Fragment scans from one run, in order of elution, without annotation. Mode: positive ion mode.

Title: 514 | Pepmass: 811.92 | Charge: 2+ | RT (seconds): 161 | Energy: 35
Mass | I (%)
:-: | :-:
737.35 | 100
680.32 | 49
681.04 | 43
736.63 | 36
788.99 | 26
737.96 | 24
666.85 | 22
1166.51 | 20
723.18 | 17
794.12 | 16
1223.59 | 10
1165.52 | 10
1066.43 | 8
1067.41 | 8
1164.56 | 7
728.63 | 7
666.03 | 6
1167.64 | 5
1222.48 | 4
723.97 | 4
996.50 | 4
995.50 | 4
END

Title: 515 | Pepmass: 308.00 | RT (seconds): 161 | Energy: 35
Mass | I (%)
:-: | :-:
244.12 | 100
279.99 | 97
266.03 | 48
202.11 | 28
245.17 | 10
208.10 | 9
209.24 | 8
175.02 | 8
237.90 | 4
180.10 | 3
END

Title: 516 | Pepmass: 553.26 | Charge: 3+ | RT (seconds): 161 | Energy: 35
Mass | I (%)
:-: | :-:
690.52 | 100
632.00 | 85
676.56 | 47
542.19 | 40
575.47 | 32
532.19 | 31
746.95 | 31
541.53 | 26
681.59 | 25
621.85 | 24
534.17 | 21
451.34 | 21
701.45 | 19
732.82 | 19
498.60 | 17
481.20 | 16
425.70 | 16
538.41 | 16
460.66 | 15
494.62 | 14
630.59 | 14
489.89 | 13
END

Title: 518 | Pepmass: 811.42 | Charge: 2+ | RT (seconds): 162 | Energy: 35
Mass | I (%)
:-: | :-:
736.88 | 100
680.18 | 43
1165.52 | 15
788.16 | 13
666.14 | 11
680.96 | 10
722.73 | 9
1222.56 | 7
1164.48 | 7
788.89 | 6
793.22 | 5
793.86 | 5
1066.42 | 5
728.14 | 4
723.46 | 4
737.96 | 4
666.84 | 3
1166.63 | 3
1065.34 | 3
END

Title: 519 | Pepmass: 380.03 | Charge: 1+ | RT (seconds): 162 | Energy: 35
Mass | I (%)
:-: | :-:
311.94 | 100
END

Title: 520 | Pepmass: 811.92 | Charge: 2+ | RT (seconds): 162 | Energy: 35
Mass | I (%)
:-: | :-:
737.49 | 100
681.02 | 52
736.70 | 38
680.22 | 23
788.87 | 22
1166.53 | 13
723.52 | 13
667.07 | 12
1165.48 | 10
1223.60 | 10
794.42 | 10
666.40 | 8
722.81 | 7
728.14 | 6
1067.41 | 6
1164.57 | 6
1066.45 | 6
1222.53 | 6
793.77 | 5
802.52 | 5
1167.50 | 3
END

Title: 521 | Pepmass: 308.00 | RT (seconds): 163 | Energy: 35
Mass | I (%)
:-: | :-:
280.01 | 100
244.08 | 85
265.94 | 45
202.12 | 28
245.12 | 14
209.21 | 8
174.98 | 8
208.15 | 7
180.13 | 4
END

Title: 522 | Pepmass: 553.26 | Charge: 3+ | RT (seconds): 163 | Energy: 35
Mass | I (%)
:-: | :-:
691.04 | 100
575.45 | 96
631.87 | 96
690.23 | 92
676.56 | 85
622.03 | 66
733.10 | 62
541.89 | 51
456.96 | 45
533.35 | 42
701.66 | 38
538.20 | 37
425.88 | 37
746.86 | 33
668.09 | 33
460.71 | 32
490.86 | 31
547.22 | 31
632.93 | 29
473.77 | 26
681.76 | 25
532.50 | 22
END

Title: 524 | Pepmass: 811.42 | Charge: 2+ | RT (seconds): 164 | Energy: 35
Mass | I (%)
:-: | :-:
736.72 | 100
680.25 | 51
737.45 | 28
666.30 | 19
1165.47 | 17
788.30 | 17
680.92 | 13
722.75 | 12
793.55 | 11
1164.47 | 8
1066.42 | 7
1222.55 | 7
788.95 | 7
728.03 | 5
1166.54 | 5
1221.64 | 5
995.50 | 4
1065.41 | 4
END

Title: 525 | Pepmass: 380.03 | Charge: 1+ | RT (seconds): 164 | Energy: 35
Mass | I (%)
:-: | :-:
312.02 | 100
311.30 | 27
310.14 | 6
END

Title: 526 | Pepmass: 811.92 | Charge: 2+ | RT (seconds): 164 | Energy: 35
Mass | I (%)
:-: | :-:
737.15 | 100
680.95 | 34
680.20 | 22
788.84 | 16
737.98 | 12
1166.52 | 12
723.49 | 12
794.13 | 11
1165.64 | 10
666.86 | 9
666.10 | 6
1164.65 | 6
1223.59 | 6
1222.57 | 4
1067.46 | 4
728.85 | 4
722.72 | 4
1066.56 | 3
789.59 | 3
END

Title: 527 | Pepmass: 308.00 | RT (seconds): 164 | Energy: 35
Mass | I (%)
:-: | :-:
280.01 | 100
244.04 | 86
265.93 | 47
202.01 | 29
245.07 | 14
175.10 | 9
209.18 | 8
208.12 | 7
180.19 | 3
238.16 | 3
END

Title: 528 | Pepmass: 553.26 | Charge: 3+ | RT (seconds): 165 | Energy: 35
Mass | I (%)
:-: | :-:
690.97 | 100
690.22 | 99
575.40 | 71
541.67 | 68
632.29 | 59
733.03 | 55
538.40 | 52
724.62 | 38
631.65 | 38
456.98 | 38
621.94 | 38
481.08 | 34
519.16 | 34
747.36 | 31
451.39 | 30
504.30 | 30
701.22 | 27
489.59 | 26
681.57 | 25
676.88 | 24
566.61 | 24
533.72 | 24
END

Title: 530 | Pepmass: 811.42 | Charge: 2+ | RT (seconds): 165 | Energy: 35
Mass | I (%)
:-: | :-:
736.87 | 100
680.19 | 40
1165.54 | 15
666.37 | 14
788.35 | 14
680.84 | 10
722.76 | 8
1222.48 | 6
788.98 | 6
1164.48 | 6
1066.48 | 5
793.82 | 5
1166.54 | 5
793.20 | 5
728.10 | 5
681.56 | 3
1221.55 | 3
END

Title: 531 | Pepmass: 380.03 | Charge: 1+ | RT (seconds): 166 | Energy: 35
Mass | I (%)
:-: | :-:
311.92 | 100
END

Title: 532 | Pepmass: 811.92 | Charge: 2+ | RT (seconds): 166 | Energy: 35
Mass | I (%)
:-: | :-:
737.51 | 100
680.94 | 53
736.77 | 52
680.19 | 28
788.79 | 23
723.49 | 17
1166.54 | 16
1165.57 | 15
794.11 | 12
666.94 | 11
1223.52 | 9
666.09 | 9
1164.51 | 8
728.52 | 7
1067.52 | 6
1066.49 | 6
722.68 | 6
789.50 | 5
1222.52 | 5
996.47 | 4
1167.54 | 3
END

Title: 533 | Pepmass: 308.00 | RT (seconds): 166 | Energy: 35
Mass | I (%)
:-: | :-:
279.98 | 100
244.05 | 91
266.02 | 48
201.99 | 30
245.06 | 14
175.09 | 9
209.14 | 8
208.11 | 8
238.08 | 3
180.11 | 3
END

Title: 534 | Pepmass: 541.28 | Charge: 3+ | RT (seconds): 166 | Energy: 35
Mass | I (%)
:-: | :-:
736.54 | 100
491.31 | 11
509.69 | 8
680.07 | 6
497.78 | 5
737.40 | 4
525.41 | 3
END

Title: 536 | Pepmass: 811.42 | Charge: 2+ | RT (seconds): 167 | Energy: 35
Mass | I (%)
:-: | :-:
736.77 | 100
680.21 | 56
737.44 | 36
788.49 | 28
1165.52 | 18
793.47 | 18
722.79 | 16
680.99 | 15
666.18 | 14
1222.56 | 10
1164.69 | 10
1066.51 | 8
666.92 | 6
727.87 | 6
1166.59 | 6
995.47 | 5
308.24 | 5
1221.71 | 4
728.88 | 4
1065.40 | 4
723.44 | 4
794.47 | 3
END

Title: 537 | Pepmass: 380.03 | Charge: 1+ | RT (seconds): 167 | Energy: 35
Mass | I (%)
:-: | :-:
311.94 | 100
311.17 | 30
310.13 | 8
END

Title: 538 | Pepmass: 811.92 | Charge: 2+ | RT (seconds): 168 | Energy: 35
Mass | I (%)
:-: | :-:
737.55 | 100
736.88 | 73
680.87 | 64
680.10 | 29
788.81 | 22
1166.53 | 21
723.51 | 17
1165.44 | 17
794.16 | 17
666.71 | 14
789.50 | 9
1164.49 | 8
722.54 | 7
728.56 | 7
1067.47 | 7
1066.54 | 7
1223.56 | 7
1222.74 | 7
802.52 | 5
665.99 | 4
738.46 | 4
1065.45 | 4
END

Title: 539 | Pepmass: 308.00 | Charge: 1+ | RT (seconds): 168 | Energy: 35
Mass | I (%)
:-: | :-:
280.04 | 100
244.08 | 89
265.96 | 50
202.04 | 31
209.19 | 12
245.03 | 10
175.07 | 7
208.09 | 6
180.17 | 4
237.92 | 3
END

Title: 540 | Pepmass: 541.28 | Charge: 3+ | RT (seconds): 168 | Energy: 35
Mass | I (%)
:-: | :-:
736.28 | 100
736.99 | 73
491.31 | 21
509.64 | 11
525.71 | 11
680.02 | 7
497.73 | 5
582.70 | 5
626.20 | 4
481.92 | 3
533.56 | 3
END

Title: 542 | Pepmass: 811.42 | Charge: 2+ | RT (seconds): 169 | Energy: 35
Mass | I (%)
:-: | :-:
736.88 | 100
680.18 | 38
788.43 | 23
680.98 | 13
1165.52 | 13
793.70 | 12
722.82 | 11
1066.46 | 8
666.16 | 8
728.03 | 8
1164.59 | 7
1222.61 | 7
1166.53 | 6
667.00 | 5
737.89 | 5
995.51 | 4
723.57 | 3
994.35 | 3
END

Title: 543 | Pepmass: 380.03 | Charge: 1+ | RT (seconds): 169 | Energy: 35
Mass | I (%)
:-: | :-:
311.96 | 100
311.18 | 29
310.00 | 5
END

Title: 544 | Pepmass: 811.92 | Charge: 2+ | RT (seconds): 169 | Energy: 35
Mass | I (%)
:-: | :-:
737.12 | 100
680.56 | 57
788.86 | 19
737.92 | 18
723.50 | 14
1166.53 | 13
1165.54 | 12
794.20 | 10
681.40 | 8
666.33 | 8
667.04 | 8
1223.55 | 6
1067.44 | 5
1164.49 | 4
789.54 | 4
722.74 | 4
1222.48 | 4
1066.43 | 4
995.43 | 4
996.47 | 3
728.34 | 3
END

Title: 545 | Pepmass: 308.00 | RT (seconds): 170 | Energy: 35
Mass | I (%)
:-: | :-:
280.02 | 100
244.02 | 83
265.91 | 49
202.00 | 26
245.09 | 11
209.20 | 9
175.09 | 8
208.17 | 6
180.03 | 3
238.09 | 3
END

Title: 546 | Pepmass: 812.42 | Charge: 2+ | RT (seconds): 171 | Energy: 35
Mass | I (%)
:-: | :-:
737.21 | 100
737.90 | 96
681.33 | 62
680.46 | 52
789.41 | 42
738.51 | 21
1167.57 | 20
724.01 | 19
1166.53 | 19
667.40 | 16
1165.67 | 15
666.59 | 13
794.28 | 11
794.96 | 11
1224.56 | 10
729.06 | 9
1223.52 | 9
723.08 | 9
1066.52 | 7
1067.48 | 7
1164.80 | 7
1222.48 | 6
END

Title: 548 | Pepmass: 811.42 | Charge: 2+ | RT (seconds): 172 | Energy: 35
Mass | I (%)
:-: | :-:
737.09 | 100
680.27 | 47
736.47 | 21
788.49 | 20
681.01 | 19
1165.54 | 17
793.84 | 13
666.57 | 13
722.67 | 12
1066.52 | 8
1164.56 | 8
723.39 | 6
1166.55 | 5
1222.61 | 5
727.99 | 4
995.59 | 3
789.36 | 3
END

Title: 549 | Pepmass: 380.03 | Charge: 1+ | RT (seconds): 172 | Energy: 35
Mass | I (%)
:-: | :-:
311.92 | 100
END

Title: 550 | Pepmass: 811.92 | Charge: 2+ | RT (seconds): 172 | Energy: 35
Mass | I (%)
:-: | :-:
737.18 | 100
680.77 | 52
788.92 | 20
737.99 | 13
1166.54 | 11
723.20 | 11
794.07 | 10
1165.54 | 9
666.98 | 8
679.76 | 6
1223.48 | 5
728.58 | 5
1066.50 | 5
1067.57 | 5
1164.50 | 5
666.19 | 4
1222.58 | 4
END

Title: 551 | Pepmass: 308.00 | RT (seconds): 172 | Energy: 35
Mass | I (%)
:-: | :-:
279.99 | 100
244.10 | 92
266.02 | 53
202.03 | 30
245.15 | 13
209.14 | 9
175.14 | 8
208.13 | 8
180.29 | 3
END

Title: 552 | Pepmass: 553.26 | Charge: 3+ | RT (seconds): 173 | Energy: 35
Mass | I (%)
:-: | :-:
690.25 | 100
632.08 | 60
691.02 | 51
676.49 | 38
541.90 | 37
621.80 | 28
425.85 | 27
575.33 | 27
733.09 | 26
457.13 | 24
481.21 | 21
529.26 | 20
547.36 | 20
451.33 | 19
681.66 | 19
702.09 | 17
533.53 | 16
460.72 | 16
701.28 | 15
528.04 | 15
677.79 | 15
747.06 | 13
END

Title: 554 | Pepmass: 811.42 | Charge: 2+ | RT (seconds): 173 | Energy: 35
Mass | I (%)
:-: | :-:
736.71 | 100
680.22 | 51
737.45 | 27
1165.52 | 19
788.27 | 17
723.06 | 14
793.78 | 13
680.99 | 13
1164.51 | 10
666.13 | 9
1222.47 | 6
1066.44 | 5
1166.47 | 5
728.55 | 4
666.81 | 4
727.70 | 4
789.10 | 4
1065.43 | 3
1221.49 | 3
END

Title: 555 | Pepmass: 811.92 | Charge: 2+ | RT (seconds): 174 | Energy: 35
Mass | I (%)
:-: | :-:
737.46 | 100
680.95 | 50
736.74 | 49
680.14 | 29
788.78 | 20
1166.49 | 17
666.63 | 16
723.48 | 15
794.32 | 15
1165.50 | 13
722.70 | 7
789.39 | 7
1223.57 | 7
1164.51 | 7
1067.43 | 7
1066.42 | 6
1222.54 | 6
728.14 | 5
665.71 | 4
995.38 | 4
1167.54 | 4
667.44 | 3
END

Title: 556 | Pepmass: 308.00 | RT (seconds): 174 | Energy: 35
Mass | I (%)
:-: | :-:
280.10 | 100
244.06 | 93
266.03 | 56
202.05 | 28
245.12 | 14
175.15 | 9
209.15 | 8
208.04 | 8
END

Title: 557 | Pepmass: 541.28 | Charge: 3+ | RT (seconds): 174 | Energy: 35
Mass | I (%)
:-: | :-:
736.54 | 100
491.31 | 9
509.58 | 6
680.08 | 5
497.71 | 4
525.75 | 4
END

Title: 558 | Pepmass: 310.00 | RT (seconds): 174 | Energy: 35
Mass | I (%)
:-: | :-:
282.06 | 100
246.09 | 64
267.93 | 57
244.12 | 35
204.05 | 23
202.11 | 11
247.13 | 8
245.09 | 6
208.10 | 6
209.14 | 5
177.13 | 4
END

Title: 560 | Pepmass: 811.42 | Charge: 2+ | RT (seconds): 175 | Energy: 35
Mass | I (%)
:-: | :-:
736.64 | 100
680.47 | 41
679.83 | 26
737.42 | 21
666.06 | 16
788.17 | 15
722.70 | 14
1165.46 | 13
1164.48 | 12
1065.46 | 8
1222.51 | 7
793.13 | 6
788.89 | 6
1221.57 | 6
1066.48 | 5
1166.52 | 5
793.80 | 5
727.70 | 4
308.14 | 4
994.41 | 3
801.68 | 3
END

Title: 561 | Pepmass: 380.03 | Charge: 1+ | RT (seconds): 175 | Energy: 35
Mass | I (%)
:-: | :-:
311.90 | 100
END

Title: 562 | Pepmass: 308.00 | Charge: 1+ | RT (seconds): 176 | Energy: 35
Mass | I (%)
:-: | :-:
280.01 | 100
244.05 | 87
265.90 | 46
202.02 | 27
245.07 | 13
209.12 | 10
175.10 | 9
208.14 | 7
180.11 | 4
END

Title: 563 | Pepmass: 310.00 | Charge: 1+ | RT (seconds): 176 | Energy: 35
Mass | I (%)
:-: | :-:
282.05 | 100
246.04 | 54
267.91 | 46
244.10 | 26
204.08 | 16
202.11 | 10
245.21 | 8
247.14 | 7
209.13 | 6
177.06 | 5
208.11 | 4
211.24 | 3
END

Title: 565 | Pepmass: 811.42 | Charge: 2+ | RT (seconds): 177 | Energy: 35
Mass | I (%)
:-: | :-:
736.95 | 100
680.36 | 60
723.00 | 18
788.24 | 17
666.20 | 17
1165.51 | 13
1164.61 | 10
788.90 | 7
1066.49 | 7
728.08 | 6
1222.50 | 6
794.14 | 5
793.44 | 5
1065.45 | 5
1166.48 | 4
666.94 | 4
1067.52 | 3
995.52 | 3
END

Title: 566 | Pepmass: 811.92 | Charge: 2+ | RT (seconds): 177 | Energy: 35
Mass | I (%)
:-: | :-:
737.15 | 100
680.95 | 43
789.11 | 23
680.17 | 19
737.91 | 18
1165.65 | 11
666.67 | 11
1166.52 | 11
723.64 | 10
794.48 | 7
722.84 | 7
1223.57 | 6
793.83 | 6
1164.51 | 6
728.53 | 5
1222.50 | 5
1066.51 | 5
1067.50 | 4
995.59 | 3
667.29 | 3
END

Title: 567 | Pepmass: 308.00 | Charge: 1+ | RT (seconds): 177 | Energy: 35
Mass | I (%)
:-: | :-:
279.95 | 100
244.09 | 88
265.97 | 54
202.11 | 32
245.15 | 14
209.14 | 11
175.10 | 8
208.10 | 8
180.09 | 3
238.02 | 3
END

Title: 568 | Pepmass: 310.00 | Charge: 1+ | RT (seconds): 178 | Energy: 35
Mass | I (%)
:-: | :-:
282.04 | 100
246.08 | 59
268.01 | 51
244.11 | 31
204.13 | 17
201.97 | 10
245.22 | 8
247.15 | 8
208.10 | 6
209.14 | 6
177.17 | 5
175.06 | 3
END

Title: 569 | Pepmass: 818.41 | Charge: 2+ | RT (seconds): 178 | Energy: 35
Mass | I (%)
:-: | :-:
778.00 | 100
786.30 | 95
736.13 | 85
1164.58 | 79
786.98 | 77
679.76 | 70
666.02 | 47
736.93 | 45
680.38 | 45
1221.49 | 39
1065.49 | 31
744.53 | 30
1165.54 | 25
801.53 | 22
994.50 | 20
800.64 | 20
722.38 | 16
1066.48 | 15
1222.44 | 12
441.79 | 12
764.22 | 11
808.42 | 11
END

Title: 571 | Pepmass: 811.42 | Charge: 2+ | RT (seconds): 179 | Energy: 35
Mass | I (%)
:-: | :-:
737.05 | 100
736.44 | 95
680.13 | 91
788.19 | 29
1164.53 | 24
722.67 | 24
666.11 | 24
1165.58 | 20
680.87 | 13
793.21 | 12
1065.49 | 11
794.05 | 10
1222.49 | 10
1066.48 | 10
728.07 | 9
788.96 | 9
1221.59 | 9
1166.57 | 8
994.43 | 6
723.41 | 5
801.76 | 5
308.30 | 4
END

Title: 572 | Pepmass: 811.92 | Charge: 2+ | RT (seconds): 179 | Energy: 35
Mass | I (%)
:-: | :-:
737.13 | 100
680.74 | 37
789.16 | 16
738.08 | 14
666.61 | 11
1166.58 | 11
1165.61 | 9
681.54 | 9
794.36 | 9
679.98 | 8
723.38 | 8
1067.55 | 6
793.72 | 6
1223.53 | 5
728.48 | 4
1164.43 | 4
722.59 | 4
1065.53 | 3
END

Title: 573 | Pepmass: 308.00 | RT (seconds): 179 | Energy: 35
Mass | I (%)
:-: | :-:
280.02 | 100
244.07 | 90
265.93 | 38
202.04 | 29
245.04 | 13
209.21 | 10
175.10 | 10
208.17 | 8
180.07 | 3
END

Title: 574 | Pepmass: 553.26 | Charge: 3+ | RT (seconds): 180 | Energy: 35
Mass | I (%)
:-: | :-:
690.49 | 100
631.93 | 46
575.47 | 32
541.95 | 30
457.17 | 21
538.38 | 20
701.50 | 19
676.27 | 19
676.98 | 16
533.23 | 15
529.44 | 13
460.80 | 12
682.15 | 12
621.76 | 12
747.08 | 12
732.78 | 11
425.68 | 11
481.40 | 11
691.42 | 10
622.38 | 9
632.82 | 9
583.33 | 8
END

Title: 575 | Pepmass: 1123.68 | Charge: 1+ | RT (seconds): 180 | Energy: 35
Mass | I (%)
:-: | :-:
1066.66 | 100
1106.67 | 25
1065.97 | 14
995.57 | 8
1038.61 | 5
1096.65 | 5
END

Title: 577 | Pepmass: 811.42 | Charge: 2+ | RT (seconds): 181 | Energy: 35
Mass | I (%)
:-: | :-:
736.60 | 100
680.08 | 51
788.09 | 17
666.10 | 14
737.41 | 14
1164.50 | 14
722.66 | 13
1165.51 | 10
1065.44 | 7
680.96 | 7
793.56 | 7
1221.53 | 7
1222.53 | 5
1066.42 | 4
727.63 | 4
1166.51 | 4
788.93 | 3
994.38 | 3
728.50 | 3
END

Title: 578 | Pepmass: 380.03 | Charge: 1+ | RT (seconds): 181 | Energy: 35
Mass | I (%)
:-: | :-:
311.97 | 100
311.14 | 31
310.00 | 8
END

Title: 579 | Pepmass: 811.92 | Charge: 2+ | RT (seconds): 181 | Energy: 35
Mass | I (%)
:-: | :-:
737.49 | 100
736.81 | 52
680.69 | 51
788.78 | 24
723.49 | 18
1166.50 | 17
1165.55 | 16
681.38 | 15
680.01 | 14
667.01 | 14
794.20 | 11
728.77 | 8
1223.55 | 7
1067.45 | 7
1222.56 | 6
1164.47 | 6
1066.46 | 5
722.66 | 5
666.13 | 5
789.58 | 5
738.55 | 4
1167.52 | 4
END

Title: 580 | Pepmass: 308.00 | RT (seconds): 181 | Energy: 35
Mass | I (%)
:-: | :-:
280.09 | 100
244.06 | 79
265.95 | 48
202.01 | 29
245.13 | 10
209.09 | 9
175.01 | 8
208.11 | 5
238.07 | 3
END

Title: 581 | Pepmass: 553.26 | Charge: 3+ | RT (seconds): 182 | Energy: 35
Mass | I (%)
:-: | :-:
690.55 | 100
631.82 | 71
701.57 | 56
632.52 | 42
621.67 | 40
733.24 | 37
676.43 | 34
532.14 | 25
451.33 | 25
480.99 | 24
542.17 | 21
746.98 | 21
494.82 | 19
547.36 | 18
538.52 | 17
575.68 | 17
457.12 | 17
630.54 | 17
677.75 | 15
508.27 | 15
519.64 | 14
489.90 | 14
END

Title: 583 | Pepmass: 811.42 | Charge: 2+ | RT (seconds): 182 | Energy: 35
Mass | I (%)
:-: | :-:
736.96 | 100
680.16 | 50
736.35 | 23
788.42 | 23
1165.49 | 17
666.15 | 13
680.98 | 12
722.67 | 10
1164.47 | 10
793.47 | 8
1222.54 | 7
1066.45 | 6
1166.50 | 5
728.07 | 5
1065.42 | 4
1221.54 | 4
666.95 | 4
995.46 | 3
723.40 | 3
END

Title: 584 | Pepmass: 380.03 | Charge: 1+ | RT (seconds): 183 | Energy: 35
Mass | I (%)
:-: | :-:
311.86 | 100
END

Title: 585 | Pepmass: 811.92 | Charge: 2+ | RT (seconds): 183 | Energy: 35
Mass | I (%)
:-: | :-:
737.15 | 100
680.84 | 27
738.04 | 19
680.23 | 17
788.94 | 16
1166.55 | 14
666.73 | 13
723.53 | 11
1165.58 | 11
794.01 | 9
728.08 | 9
1223.59 | 8
681.53 | 8
722.69 | 5
1222.58 | 4
1067.50 | 4
1164.59 | 4
1167.48 | 4
665.75 | 3
728.91 | 3
1066.40 | 3
1065.49 | 3
END

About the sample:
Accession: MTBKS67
